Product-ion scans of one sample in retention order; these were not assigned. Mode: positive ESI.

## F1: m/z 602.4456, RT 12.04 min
133.0644(7)
151.0790(7)
161.0599(36)
163.0735(6)
179.0703(36)
189.0553(10)
197.0791(9)
207.0652(31)
225.0764(100)
226.0801(15)
321.1320(8)
411.2724(14)
433.2564(29)
434.2555(9)
493.2764(17)
545.3808(40)
546.3860(7)
600.4219(14)

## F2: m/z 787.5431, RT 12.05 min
227.0995(16)
282.1569(16)
300.1572(17)
318.1695(20)
328.1577(24)
329.1574(14)
346.1644(29)
347.1722(15)
348.1763(19)
364.1744(18)
365.1785(16)
497.3235(15)
554.3472(25)
614.3621(23)
615.4408(15)
727.5247(21)
728.5175(24)
787.5325(100)

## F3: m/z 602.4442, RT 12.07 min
133.0647(11)
161.0592(24)
179.0705(34)
189.0541(10)
197.0820(11)
207.0650(33)
225.0766(71)
281.1387(13)
299.1521(10)
378.1895(12)
411.2740(11)
433.2544(31)
490.3146(19)
493.2763(11)
545.3809(24)
599.5203(9)
600.4194(42)
602.4389(100)

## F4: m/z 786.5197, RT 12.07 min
203.0892(6)
256.1728(5)
272.1645(5)
300.1608(16)
318.1700(21)
346.1651(33)
347.1646(5)
348.1660(6)
364.1743(8)
379.2273(5)
503.2397(5)
531.2889(5)
554.3350(8)
587.3441(5)
614.3586(13)
726.4887(24)
727.5099(9)
786.5137(100)

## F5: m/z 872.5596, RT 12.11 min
326.1743(8)
344.1849(11)
354.1756(6)
372.1822(15)
390.1926(11)
441.2980(96)
442.3022(22)
455.3136(100)
456.3181(34)
457.3175(13)
533.2592(9)
592.2712(8)
593.2720(14)
752.5000(7)
812.5314(18)
813.5508(13)
814.5604(7)
872.5483(61)

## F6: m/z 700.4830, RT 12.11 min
193.0833(6)
228.1370(12)
256.1313(7)
264.1326(6)
265.1071(6)
274.1402(20)
292.1623(7)
320.1495(30)
416.2051(7)
420.2408(9)
528.3246(25)
529.3357(8)
584.4000(8)
589.3658(8)
640.4470(15)
645.4230(7)
698.6529(7)
700.4734(100)

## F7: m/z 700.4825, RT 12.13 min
228.1365(7)
246.1491(9)
256.1318(12)
257.1396(5)
261.1094(6)
274.1450(14)
292.1551(11)
302.1364(15)
320.1500(38)
321.1494(7)
416.2050(15)
472.2670(5)
528.3322(17)
529.3303(7)
588.3506(10)
640.4543(23)
641.4570(12)
700.4755(100)

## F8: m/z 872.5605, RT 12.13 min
338.2801(10)
344.1776(23)
355.1684(10)
372.1813(21)
390.1889(17)
441.2977(93)
442.3000(31)
455.3132(85)
456.3186(15)
533.2529(11)
592.2623(10)
593.2814(29)
594.2838(13)
619.4359(10)
760.4192(10)
812.5264(14)
813.5621(16)
872.5479(100)

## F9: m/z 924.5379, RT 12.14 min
565.1939(23)
582.2122(13)
583.2099(15)
585.2065(20)
593.1966(14)
625.2216(100)
626.2252(67)
627.2198(61)
628.2269(19)
642.2192(16)
643.2294(34)
645.2271(21)
903.5143(16)
921.5324(95)
922.0107(42)
922.5326(61)
923.0176(15)
924.5314(44)

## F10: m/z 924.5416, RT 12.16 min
565.2039(11)
583.2101(10)
585.2109(8)
593.1949(15)
595.2054(10)
625.2202(100)
626.2225(42)
627.2159(35)
628.2225(20)
643.2300(26)
644.2296(27)
645.2165(18)
903.5226(13)
904.5138(9)
921.5290(63)
922.0098(25)
922.5299(39)
924.5311(25)

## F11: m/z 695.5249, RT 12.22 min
228.1363(27)
246.1484(28)
256.1341(42)
274.1434(42)
292.1530(24)
302.1399(36)
320.1510(100)
321.1568(30)
352.2839(24)
416.2106(32)
476.2292(24)
506.3470(33)
528.3300(70)
588.3521(71)
640.4539(71)
691.5256(27)
692.5189(33)
693.6130(82)

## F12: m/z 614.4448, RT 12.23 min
122.0953(4)
201.1270(6)
311.2619(7)
318.3331(4)
372.1701(6)
390.1885(10)
391.2043(6)
428.2365(4)
434.2761(4)
502.3148(19)
503.3192(5)
598.4365(5)
611.3054(4)
611.5165(6)
612.4283(5)
612.5159(7)
612.6279(5)
614.4393(100)

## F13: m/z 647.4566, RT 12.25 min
105.0703(2)
183.1122(2)
279.0834(2)
311.0613(3)
405.1901(3)
423.1964(10)
432.3722(2)
518.3031(2)
535.3233(16)
535.4011(2)
536.3265(5)
537.3171(2)
547.4747(2)
628.6092(2)
644.5694(3)
645.4718(3)
645.5877(3)
647.4509(100)

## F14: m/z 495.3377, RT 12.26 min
109.0644(16)
121.0989(7)
181.0493(23)
189.0592(6)
199.0563(6)
217.1940(8)
226.9080(8)
255.1201(12)
427.3869(8)
453.3199(6)
455.3138(100)
456.3214(21)
492.4529(10)
493.2366(6)
493.3033(13)
493.3525(6)
493.4259(9)

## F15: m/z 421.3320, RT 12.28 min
123.1215(8)
149.0224(8)
150.0262(4)
173.1355(7)
201.0788(5)
281.1727(19)
390.3405(6)
419.2761(6)
419.3472(10)
421.3287(100)

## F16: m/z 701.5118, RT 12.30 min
109.0727(9)
200.1411(7)
229.1181(11)
234.1730(7)
256.1322(10)
274.1445(7)
291.1795(7)
361.2322(9)
375.1871(9)
459.3173(10)
460.3208(10)
488.3091(11)
528.3295(7)
698.4844(7)
698.6003(14)
699.5003(10)
699.6110(10)
701.5085(100)

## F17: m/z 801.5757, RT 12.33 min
247.1045(9)
323.1574(5)
333.0948(6)
335.2219(5)
531.2963(5)
587.4086(5)
633.3676(7)
690.4132(5)
745.4800(6)
788.6387(6)
798.7587(6)
799.5416(14)
801.5694(100)

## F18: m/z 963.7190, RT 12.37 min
317.2159(14)
319.2228(34)
414.3273(14)
433.2888(13)
435.3103(13)
519.3697(15)
549.3638(17)
551.3959(28)
552.3928(13)
600.2471(15)
615.4465(15)
731.5448(16)
732.5530(21)
847.6284(20)
848.6241(25)
960.6283(15)
961.6957(43)
963.7134(100)

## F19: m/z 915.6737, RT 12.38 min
171.0069(6)
329.1724(6)
469.3284(100)
470.3280(40)
471.3352(10)
487.3401(4)
565.1906(5)
565.2411(5)
579.2648(7)
583.2051(5)
607.2522(8)
625.2206(23)
639.2880(7)
640.3004(5)
642.2248(6)
643.2322(7)
903.4913(5)
912.6199(6)

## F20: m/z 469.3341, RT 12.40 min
238.2664(2)
329.1718(3)
371.3331(2)
429.3200(3)
453.7885(2)
466.4197(2)
466.5594(2)
467.3603(1)
467.4258(1)
469.3315(100)

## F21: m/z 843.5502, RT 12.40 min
242.8283(6)
394.3451(44)
395.3527(22)
475.2576(8)
503.2451(89)
504.2496(31)
505.2466(8)
521.2549(24)
538.2407(6)
565.2437(98)
566.2477(33)
567.2925(14)
803.5811(6)
840.5457(7)
841.5550(10)
841.6380(6)
841.6825(10)
843.5452(100)

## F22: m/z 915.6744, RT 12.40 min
329.1672(2)
469.3308(100)
470.3317(29)
552.2678(2)
553.2735(3)
565.1986(4)
579.2549(2)
580.2577(4)
583.2208(3)
592.2657(3)
593.1995(7)
607.2415(3)
608.2547(2)
625.2240(24)
642.2192(4)
643.2349(6)
742.4931(2)
911.6663(2)

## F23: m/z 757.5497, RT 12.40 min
245.1302(8)
336.2090(6)
373.2542(9)
394.3462(12)
421.2712(9)
469.3184(6)
517.3793(8)
643.4948(9)
736.6545(6)
754.5768(8)
755.4600(7)
755.5986(26)
755.6422(13)
757.5433(100)

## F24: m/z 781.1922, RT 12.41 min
224.0634(7)
268.9973(8)
282.0593(7)
285.0124(8)
299.0583(7)
301.0687(8)
356.0609(10)
357.0661(16)
359.0293(8)
371.1029(12)
372.1057(12)
373.1004(9)
429.0905(7)
447.1204(10)
778.6275(13)
779.5106(12)
779.6002(11)
781.1869(100)

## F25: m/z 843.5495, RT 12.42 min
394.3458(13)
395.3479(5)
491.2161(7)
503.2445(57)
504.2475(27)
505.2552(6)
521.2534(18)
522.2579(18)
564.2344(6)
565.2452(92)
566.2466(42)
567.2515(6)
567.2965(13)
568.2969(6)
841.5460(4)
841.6097(5)
841.7015(5)
843.5435(100)

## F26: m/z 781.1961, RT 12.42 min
223.0622(7)
268.9918(6)
283.0460(6)
285.0105(7)
287.0073(6)
297.0851(7)
300.0656(5)
355.0719(8)
356.0690(6)
357.0705(8)
359.0276(5)
371.0999(10)
372.1016(13)
373.0959(7)
374.1089(8)
446.1221(9)
447.1194(7)
781.1882(100)

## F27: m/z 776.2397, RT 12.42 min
223.0641(38)
224.0635(33)
281.0517(40)
285.0119(37)
297.0840(31)
299.0612(65)
341.0193(31)
355.0706(76)
356.0688(34)
357.0664(28)
359.0298(56)
360.0284(23)
371.1016(100)
372.1051(48)
373.1060(42)
445.1227(69)
446.1204(23)
503.1060(39)

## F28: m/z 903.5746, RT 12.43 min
342.1716(11)
349.1278(32)
406.1881(14)
455.3127(22)
469.3312(16)
503.2440(17)
537.2498(31)
538.2545(43)
539.2492(30)
565.2520(18)
607.2522(29)
624.2620(12)
625.2672(23)
839.5822(13)
899.6030(15)
900.5956(40)
901.5760(13)
903.5704(100)

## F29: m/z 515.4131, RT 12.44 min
193.1199(86)
194.1240(13)
237.1099(50)
238.1139(11)
471.4203(2)
512.5094(2)
513.4141(3)
513.5195(2)
515.4063(100)

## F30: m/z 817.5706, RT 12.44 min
179.0732(2)
187.1119(3)
356.2599(2)
465.2321(3)
466.2417(3)
477.2594(2)
536.2574(2)
538.2571(31)
539.2642(83)
539.3864(3)
540.2661(31)
541.2674(11)
706.5328(2)
760.5048(2)
799.5344(2)
814.5593(4)
815.5728(3)
817.5635(100)

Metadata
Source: Cyanobacteria
MS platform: maXis
Preparation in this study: Crude extracts of field-collected cyanobacteria analysed by LC-MS/MS on a Bruker maXis instrument.
Study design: A crude extract library of field-collected marine cyanobacteria from Panama and the Red Sea, profiled by LC-MS/MS for natural product discovery. Each run is a different field collection, with no designed comparison between groups.
Method: maXis LC-MS/MS
Material: field-collected marine cyanobacteria crude extract
Dataset: Marine Cyanobacteria of Panamanian and Red Sea Origin
